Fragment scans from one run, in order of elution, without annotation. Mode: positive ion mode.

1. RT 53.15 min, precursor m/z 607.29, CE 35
547.27 999
548.22 58
575.22 43

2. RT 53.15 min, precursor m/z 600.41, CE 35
181.33 137
195.17 148
203.32 158
209.15 181
211.27 144
221.20 962
222.28 299
223.27 251
247.21 228
251.25 150
263.28 133
287.31 234
299.29 279
300.28 156
343.34 131
365.23 146
366.30 149
375.25 179
377.29 213
378.26 208
387.31 169
388.30 170
391.30 389
392.33 399
414.31 157
419.29 544
420.26 329
431.34 339
432.28 393
507.28 374
508.42 751
543.28 196
544.39 366
564.47 170
581.31 548
582.38 999

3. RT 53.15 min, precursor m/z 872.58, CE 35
533.30 386
534.27 586
592.27 99
593.30 751
594.25 999

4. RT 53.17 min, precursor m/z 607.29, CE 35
547.29 999
548.26 61

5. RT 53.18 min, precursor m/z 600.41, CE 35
203.25 118
206.45 121
207.20 113
209.19 215
210.19 92
221.24 879
222.23 438
223.25 127
247.26 101
249.29 111
251.41 119
287.32 90
299.19 245
300.21 141
313.37 104
365.34 91
366.29 162
378.26 161
387.27 113
388.33 227
391.28 108
392.37 283
413.62 108
414.30 174
419.14 194
420.34 294
432.26 186
480.32 101
490.30 96
506.22 94
507.36 280
508.33 583
544.33 198
564.43 137
581.64 165
582.35 999

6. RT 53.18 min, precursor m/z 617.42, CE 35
181.16 50
209.17 44
221.36 79
223.30 70
233.24 87
247.30 53
286.20 89
287.30 59
291.29 43
297.20 41
299.30 79
301.36 84
303.50 51
311.16 45
312.35 67
315.39 43
375.24 43
389.11 48
390.57 66
391.30 53
417.41 77
431.26 181
505.11 42
507.39 47
523.59 146
524.32 179
525.43 195
543.21 57
559.24 78
580.29 50
581.36 84
598.35 346
599.27 999

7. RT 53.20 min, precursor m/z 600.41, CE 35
181.27 103
195.27 106
203.26 145
207.22 158
209.13 220
221.15 884
222.21 360
223.33 144
247.14 154
251.31 159
287.31 119
299.35 184
300.27 150
313.29 114
365.19 159
366.31 135
375.15 102
377.22 115
387.26 151
388.26 193
391.25 308
392.27 215
414.41 131
419.31 313
420.37 368
431.36 193
432.34 274
506.70 100
507.54 305
508.37 618
542.54 116
543.31 219
544.38 280
564.43 131
581.35 613
582.39 999

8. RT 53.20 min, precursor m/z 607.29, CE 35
547.28 999
548.31 61
575.29 41

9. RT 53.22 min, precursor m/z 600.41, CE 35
195.10 87
207.18 99
208.19 130
209.27 84
210.24 98
221.27 720
222.25 358
223.23 133
247.00 84
248.24 83
250.24 92
251.33 95
276.18 84
299.25 171
300.22 102
301.40 117
334.30 86
365.34 91
375.24 108
378.31 89
387.23 111
388.37 200
391.47 180
392.40 215
414.26 134
419.25 170
420.32 265
431.15 92
432.23 175
507.22 206
508.41 752
542.47 105
544.40 161
564.43 157
581.49 93
582.45 999

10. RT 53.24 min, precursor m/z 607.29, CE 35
547.29 999
548.30 75

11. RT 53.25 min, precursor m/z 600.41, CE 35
181.19 83
193.35 89
195.28 135
197.14 152
209.14 186
221.20 546
222.22 324
223.18 195
235.45 86
247.29 102
274.34 112
276.17 86
281.14 87
288.36 108
299.22 100
300.18 153
314.33 86
365.37 128
366.31 109
377.34 121
378.34 87
388.34 259
391.34 85
392.29 328
414.24 147
419.33 170
420.34 235
432.35 171
507.20 200
508.37 735
520.22 97
524.18 123
544.29 170
564.41 179
581.57 130
582.29 999

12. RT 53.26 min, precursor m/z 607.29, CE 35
547.27 999
548.29 80

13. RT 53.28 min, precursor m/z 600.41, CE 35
195.27 72
203.27 72
207.16 89
208.24 98
209.20 67
221.16 621
222.24 264
224.33 78
235.17 97
237.21 68
248.31 82
275.39 81
287.21 85
288.23 93
299.34 147
300.39 71
312.32 88
313.18 77
314.40 81
365.37 88
366.39 61
378.24 119
387.24 100
388.27 142
391.41 97
392.28 133
419.32 80
420.37 236
432.42 275
444.38 67
507.29 206
508.30 603
544.39 151
564.44 117
581.31 70
582.32 999

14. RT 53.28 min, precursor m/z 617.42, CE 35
191.28 41
211.97 82
221.25 184
222.29 92
223.29 70
251.36 49
257.41 48
271.27 43
286.23 91
287.22 126
299.37 53
313.22 68
345.25 87
377.30 44
391.25 102
431.31 131
523.29 102
524.26 335
525.37 255
541.55 43
543.36 54
558.43 47
559.45 44
581.31 67
598.57 359
599.45 999

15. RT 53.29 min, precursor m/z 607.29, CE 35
395.30 64
547.24 999
548.25 50
575.23 44

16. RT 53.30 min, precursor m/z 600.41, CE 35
181.23 148
183.03 100
203.28 169
207.28 203
209.24 107
210.27 121
221.16 857
222.25 316
223.49 102
224.39 84
234.11 78
236.07 78
247.24 145
270.96 89
275.28 102
299.19 152
300.30 162
377.23 82
378.17 89
387.20 147
388.37 181
391.37 126
392.29 147
414.41 90
419.29 183
420.28 255
431.44 208
432.34 273
444.33 89
507.40 320
508.29 810
520.42 83
544.31 203
564.38 168
581.59 307
582.45 999

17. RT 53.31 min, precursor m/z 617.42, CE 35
181.11 51
195.15 42
197.23 59
203.34 56
207.28 50
209.29 67
211.31 42
221.21 181
222.25 110
233.12 60
237.16 45
262.19 49
286.10 86
287.23 112
298.48 47
299.29 74
327.29 52
378.17 51
379.37 64
387.33 61
391.24 95
413.24 58
431.39 91
441.37 51
519.23 42
523.45 98
524.38 392
525.36 180
559.38 100
581.43 100
598.43 428
599.44 999

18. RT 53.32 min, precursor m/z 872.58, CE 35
533.25 375
534.27 585
592.26 105
593.30 752
594.35 999

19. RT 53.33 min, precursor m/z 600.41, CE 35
183.18 69
195.22 86
197.26 94
207.13 81
208.50 71
209.26 74
221.18 532
222.28 226
223.30 115
235.20 74
247.23 87
248.21 73
249.26 82
299.31 126
300.33 105
365.17 81
366.33 82
374.41 76
377.31 77
378.34 93
387.27 82
388.28 140
391.32 190
392.31 230
414.34 128
419.27 169
420.31 211
431.22 114
432.35 181
507.53 395
508.42 607
543.38 74
544.30 166
564.43 78
581.47 378
582.44 999

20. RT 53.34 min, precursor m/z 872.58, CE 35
533.26 402
534.26 593
592.38 157
593.28 765
594.25 999

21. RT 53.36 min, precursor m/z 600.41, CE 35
181.31 118
191.23 101
195.13 94
196.38 110
207.25 121
209.22 174
221.12 748
222.17 345
233.03 90
247.28 92
281.01 94
287.41 128
288.42 113
299.28 145
300.19 193
312.21 105
334.35 103
365.23 122
378.23 109
387.32 147
388.32 146
391.19 164
392.22 243
414.43 111
419.26 260
420.32 265
431.28 92
432.36 268
507.50 408
508.29 999
526.44 94
543.39 92
544.34 190
564.34 160
581.61 408
582.42 889

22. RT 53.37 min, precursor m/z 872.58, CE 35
533.27 343
534.27 537
592.47 153
593.32 656
594.26 999

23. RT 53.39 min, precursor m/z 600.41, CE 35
181.24 89
195.26 92
197.32 92
203.30 98
207.33 144
209.20 185
221.11 622
222.14 274
237.33 90
247.19 99
251.27 106
275.23 105
287.25 94
299.24 212
300.25 124
343.35 86
352.00 92
365.40 165
366.37 123
373.55 90
377.33 136
387.25 156
388.31 118
391.14 248
392.34 244
419.20 160
420.37 222
432.34 163
442.31 88
507.29 255
508.30 702
543.53 105
544.41 180
564.43 108
581.51 472
582.34 999

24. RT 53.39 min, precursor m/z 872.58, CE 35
533.28 398
534.29 572
592.27 107
593.33 783
594.27 999

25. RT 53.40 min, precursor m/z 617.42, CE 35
193.23 67
209.30 65
221.27 193
232.99 49
271.24 62
273.23 51
277.31 42
285.99 136
287.17 48
299.49 70
313.34 58
360.19 51
365.44 49
369.26 61
391.34 100
413.18 40
431.42 183
499.53 50
524.30 79
525.29 290
536.84 92
541.34 58
553.45 40
559.46 77
563.16 42
580.84 56
581.52 154
598.82 205
599.45 999
603.18 45

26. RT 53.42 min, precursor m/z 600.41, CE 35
195.23 97
207.16 187
209.29 155
221.17 578
222.27 221
223.28 147
233.18 84
237.27 102
247.19 122
249.24 82
281.26 103
287.32 97
299.26 179
333.52 85
365.30 115
375.26 100
377.24 124
378.26 100
387.16 122
388.36 136
391.25 240
392.27 212
414.38 80
419.21 356
420.36 231
431.26 225
432.38 173
442.29 97
507.41 408
508.34 847
543.40 188
544.36 157
563.44 126
564.54 181
581.30 591
582.40 999

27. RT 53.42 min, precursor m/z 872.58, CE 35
533.27 380
534.27 629
592.48 176
593.30 773
594.25 999

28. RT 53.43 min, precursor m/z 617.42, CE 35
206.99 62
221.29 246
222.19 44
233.33 56
235.17 44
257.23 43
271.19 47
275.39 48
286.21 91
287.17 161
288.21 63
301.40 52
366.17 42
375.10 70
376.81 81
377.43 42
379.04 50
381.48 43
391.14 101
395.24 81
409.54 46
431.18 175
507.48 47
524.36 159
525.29 336
537.40 73
557.80 40
558.69 43
559.40 68
581.30 201
589.32 44
599.28 999

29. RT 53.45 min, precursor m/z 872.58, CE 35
533.25 410
534.24 574
592.43 147
593.30 767
594.28 999

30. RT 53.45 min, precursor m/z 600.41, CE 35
203.13 64
207.17 88
208.32 90
209.19 133
221.14 295
222.29 223
223.26 84
237.31 61
247.25 72
265.07 63
286.44 79
287.51 77
299.34 106
300.19 92
303.31 65
318.41 81
365.25 77
366.36 89
378.36 65
387.27 84
388.34 151
391.19 197
392.31 199
398.22 74
419.45 94
420.44 193
431.40 84
432.32 171
490.21 62
494.40 85
507.38 180
508.39 999
520.32 135
544.23 87
564.31 147
582.26 825

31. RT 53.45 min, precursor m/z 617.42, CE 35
185.32 49
197.10 56
207.15 56
209.11 70
221.26 148
233.14 53
247.35 43
262.15 44
267.27 42
271.11 45
272.37 43
278.98 69
286.54 86
287.55 67
359.36 64
379.23 40
391.31 154
409.27 63
427.50 90
431.39 52
443.37 50
451.21 43
524.33 71
525.30 314
537.43 50
561.31 40
581.25 151
598.51 42
599.33 999

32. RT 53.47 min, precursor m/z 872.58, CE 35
533.23 415
534.25 566
592.36 138
593.28 770
594.26 999

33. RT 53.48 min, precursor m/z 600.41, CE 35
197.25 67
203.30 99
207.20 92
209.21 98
221.17 434
222.21 199
223.21 94
233.32 66
237.40 78
251.25 81
281.22 104
287.38 75
300.28 91
313.26 75
365.29 72
366.23 65
373.28 69
377.28 118
378.26 84
387.16 64
388.39 69
391.28 134
392.41 113
419.35 172
420.37 100
432.39 101
441.25 93
442.19 111
507.31 569
508.32 893
543.33 84
544.42 70
563.41 76
564.43 174
581.38 676
582.40 999

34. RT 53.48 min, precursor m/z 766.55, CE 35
261.37 50
333.51 91
337.43 96
343.19 53
431.38 53
474.04 71
477.59 178
481.34 105
484.04 123
492.00 60
495.68 68
506.22 42
524.81 59
533.36 44
535.05 181
539.63 86
569.34 52
587.37 855
594.45 47
597.58 999
601.31 150
626.45 96
667.33 235
669.28 74
723.45 100
738.59 49
749.43 47

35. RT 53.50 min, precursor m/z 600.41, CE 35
195.26 70
203.19 66
207.22 80
208.20 65
209.29 75
221.22 358
222.20 174
223.17 84
233.23 60
251.37 57
261.34 60
281.15 60
286.28 78
288.40 57
299.33 91
365.29 76
366.27 65
377.28 109
378.20 76
387.19 66
391.33 164
392.25 117
419.22 93
420.30 83
431.37 62
432.25 82
490.34 77
507.25 439
508.29 999
520.31 65
543.30 59
544.33 116
563.25 65
564.39 159
581.32 411
582.32 683

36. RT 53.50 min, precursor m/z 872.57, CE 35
533.30 375
534.27 502
592.47 143
593.33 643
594.28 999

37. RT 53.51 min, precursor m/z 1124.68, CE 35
995.59 74
1065.72 261
1066.59 999
1096.67 40
1106.71 240

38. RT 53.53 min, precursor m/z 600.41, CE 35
181.35 58
207.31 94
209.22 79
221.15 321
222.22 135
223.26 50
233.10 59
247.16 71
248.23 51
251.23 61
274.25 62
281.24 55
287.30 77
299.26 92
352.32 52
364.24 51
365.23 77
377.27 75
378.24 83
388.35 50
391.32 148
392.40 51
419.39 66
420.38 61
432.23 50
441.10 57
442.24 81
494.27 66
507.32 517
508.36 999
520.38 58
544.18 74
563.33 54
564.40 151
581.44 479
582.36 724

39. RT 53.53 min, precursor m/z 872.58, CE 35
533.25 411
534.25 625
592.38 133
593.27 776
594.28 999

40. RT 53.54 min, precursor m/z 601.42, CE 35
203.22 57
207.06 64
208.20 85
209.32 94
221.18 275
222.25 218
224.37 56
234.21 65
250.29 55
288.32 77
289.35 60
300.28 99
301.31 55
365.24 103
366.20 72
367.18 61
375.32 67
376.45 62
378.33 64
392.28 97
393.32 128
419.22 68
420.38 82
421.37 62
443.26 70
490.97 66
495.44 60
507.44 63
508.39 478
509.32 896
521.27 79
543.27 56
545.38 91
565.36 209
582.65 170
583.48 999

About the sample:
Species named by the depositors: Spinacia oleracea
MS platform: LTQ-FT (Thermo Fisher Scientific)
Sample: organism: Spinacia oleracea; tissue: leaf; cultivar: Wasesaradaakari
Dataset: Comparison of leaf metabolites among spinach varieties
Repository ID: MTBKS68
